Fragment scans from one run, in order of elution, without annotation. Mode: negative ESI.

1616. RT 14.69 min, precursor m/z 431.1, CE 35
mz,norm. int. (%)
161.0,29
178.9,36
251.1,10
262.8,14
280.9,4
323.0,6
341.0,100

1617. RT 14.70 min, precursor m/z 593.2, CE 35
mz,norm. int. (%)
503.2,100

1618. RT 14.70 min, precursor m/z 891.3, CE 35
mz,norm. int. (%)
386.5,13
771.0,37
827.2,76
858.6,100
872.0,65

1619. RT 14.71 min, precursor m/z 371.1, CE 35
mz,norm. int. (%)
323.1,16
324.3,6
325.2,100

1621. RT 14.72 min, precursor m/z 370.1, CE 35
mz,norm. int. (%)
323.1,100
324.1,52

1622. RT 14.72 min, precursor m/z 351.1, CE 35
mz,norm. int. (%)
305.1,100
323.2,5

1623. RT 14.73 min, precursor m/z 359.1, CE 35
mz,norm. int. (%)
115.1,27
159.1,32
206.2,26
213.0,66
241.2,41
262.1,49
268.2,30
292.2,55
292.9,27
299.2,66
303.3,66
311.0,41
313.3,44
315.1,56
317.3,57
322.2,100
323.3,56
325.9,30
329.2,43
331.2,81
340.2,60
341.3,70

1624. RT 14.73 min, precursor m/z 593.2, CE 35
mz,norm. int. (%)
503.2,100

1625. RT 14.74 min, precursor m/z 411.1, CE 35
mz,norm. int. (%)
231.1,7
253.2,6
305.0,10
308.2,3
311.1,3
323.3,10
325.2,4
339.3,4
349.4,3
351.2,15
355.2,4
365.1,100
367.1,8
382.9,4

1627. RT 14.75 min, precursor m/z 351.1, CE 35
mz,norm. int. (%)
305.0,100
323.2,6

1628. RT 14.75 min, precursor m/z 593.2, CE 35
mz,norm. int. (%)
503.3,100

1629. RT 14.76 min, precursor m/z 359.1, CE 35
mz,norm. int. (%)
114.2,39
125.1,30
141.1,33
153.2,91
185.2,42
202.1,29
207.2,27
220.8,27
251.3,26
281.3,44
287.0,98
297.4,49
299.2,78
303.1,22
315.2,96
317.0,21
317.6,28
321.6,24
323.1,70
329.5,29
340.3,26
341.5,100

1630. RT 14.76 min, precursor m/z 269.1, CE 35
mz,norm. int. (%)
88.9,14
121.2,22
122.8,13
137.1,14
138.0,22
141.1,21
149.1,24
150.8,15
152.1,18
173.2,23
177.0,25
179.0,47
195.0,18
205.0,26
209.1,48
225.2,63
227.2,22
233.1,16
239.1,41
241.0,100
251.2,19
268.9,14

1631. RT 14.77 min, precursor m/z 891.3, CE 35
mz,norm. int. (%)
259.0,27
386.4,43
550.9,88
665.8,32
709.4,68
753.0,25
827.2,25
828.5,13
845.6,23
847.2,27
852.0,57
870.2,100
873.3,98

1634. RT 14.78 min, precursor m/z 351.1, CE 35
mz,norm. int. (%)
305.1,100
323.1,6

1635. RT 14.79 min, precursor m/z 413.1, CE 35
mz,norm. int. (%)
166.9,25
193.1,64
233.2,24
237.3,56
239.1,27
249.7,16
267.1,28
285.1,25
293.3,20
297.4,22
314.9,17
319.2,17
323.3,100
336.1,23
337.4,34
341.3,15
353.6,41
369.2,51
371.2,25
385.3,22
396.4,19
397.9,50

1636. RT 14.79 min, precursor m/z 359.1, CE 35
mz,norm. int. (%)
114.0,13
138.2,37
151.2,42
172.0,17
177.1,27
179.0,11
214.8,10
228.2,11
237.2,12
243.2,12
258.4,13
266.9,11
269.0,55
270.0,14
285.8,13
287.4,16
292.4,32
323.5,20
328.3,79
339.7,29
341.2,100
344.4,9

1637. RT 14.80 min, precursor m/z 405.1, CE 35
mz,norm. int. (%)
217.1,13
221.0,6
233.2,8
237.1,19
249.2,31
255.3,13
267.2,16
271.4,10
287.0,16
301.1,12
302.4,33
308.9,14
317.3,18
346.7,52
347.4,65
352.2,9
359.3,100
361.3,18
372.2,16
375.2,44
377.6,14
387.3,51

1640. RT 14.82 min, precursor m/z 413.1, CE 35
mz,norm. int. (%)
158.9,8
179.0,14
191.1,11
215.1,15
231.9,11
233.2,14
250.9,17
261.9,8
263.3,8
283.3,8
289.3,6
293.2,16
305.1,15
323.2,100
331.1,9
339.1,9
367.4,20
369.3,13
377.3,12
381.6,8
385.3,10
395.2,27

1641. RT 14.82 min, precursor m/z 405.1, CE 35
mz,norm. int. (%)
213.3,15
243.1,18
263.3,17
273.3,19
277.3,12
279.1,44
315.4,41
321.5,16
326.5,33
330.7,37
345.1,19
346.3,11
348.0,14
359.4,100
361.5,82
377.3,33
387.0,62
390.4,32

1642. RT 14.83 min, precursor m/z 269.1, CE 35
mz,norm. int. (%)
88.9,49
137.0,4
139.1,3
155.1,6
160.5,9
161.2,4
162.9,5
165.0,8
167.1,4
179.0,100
181.1,5
191.0,4
195.2,5
197.1,17
207.1,4
209.1,22
221.1,3
225.2,19
239.0,4
240.0,4
241.1,12
251.1,16

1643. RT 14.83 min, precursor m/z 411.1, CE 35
mz,norm. int. (%)
125.1,10
159.0,5
230.7,27
264.3,6
267.2,32
291.2,15
321.1,6
338.2,9
352.5,5
354.4,4
365.2,100
367.0,4
368.1,4
369.0,13
375.4,7
381.3,6
383.3,7
393.0,14

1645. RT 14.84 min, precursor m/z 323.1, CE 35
mz,norm. int. (%)
100.9,23
113.0,37
119.0,5
125.0,7
130.9,6
140.9,4
142.9,23
155.1,4
158.9,4
160.9,100
167.0,4
179.0,22
203.1,9
215.0,10
221.1,30
233.1,86
235.0,3
263.0,4
275.3,5
277.1,10
293.2,8
305.2,32

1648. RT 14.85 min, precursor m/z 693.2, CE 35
mz,norm. int. (%)
235.2,100
285.2,39
341.4,39
351.3,18
369.1,52
603.5,40
633.3,49
649.6,48

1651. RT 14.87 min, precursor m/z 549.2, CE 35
mz,norm. int. (%)
503.2,100

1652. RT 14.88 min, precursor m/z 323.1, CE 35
mz,norm. int. (%)
101.0,26
113.0,42
118.9,10
124.9,6
129.0,6
130.8,5
143.0,31
155.0,4
159.0,6
160.9,100
166.9,6
178.9,23
203.1,11
215.0,8
221.1,25
233.0,92
235.2,5
263.1,7
275.0,6
277.2,10
293.1,6
305.1,41

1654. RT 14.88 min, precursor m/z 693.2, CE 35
mz,norm. int. (%)
353.4,70
368.6,53
385.4,17
402.2,30
411.2,50
470.0,90
513.2,20
530.1,100
557.2,49
559.2,20

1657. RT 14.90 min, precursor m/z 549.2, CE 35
mz,norm. int. (%)
503.2,100

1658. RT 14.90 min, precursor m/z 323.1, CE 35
mz,norm. int. (%)
100.9,29
112.8,38
125.0,9
130.9,8
142.9,27
155.0,6
161.0,100
167.0,4
179.0,16
185.1,4
203.1,14
215.1,9
221.1,26
233.0,82
235.1,5
245.2,4
251.2,4
263.1,7
275.0,8
277.1,10
293.1,9
305.1,30

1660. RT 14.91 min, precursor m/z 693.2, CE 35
mz,norm. int. (%)
281.1,13
471.0,47
503.2,35
504.2,100
567.5,43
612.7,28

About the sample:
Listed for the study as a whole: food metagenome, blank sample
Mass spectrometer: LTQ-FT (Thermo Fisher Scientific)
This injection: food: Honey; organism: food metagenome
Data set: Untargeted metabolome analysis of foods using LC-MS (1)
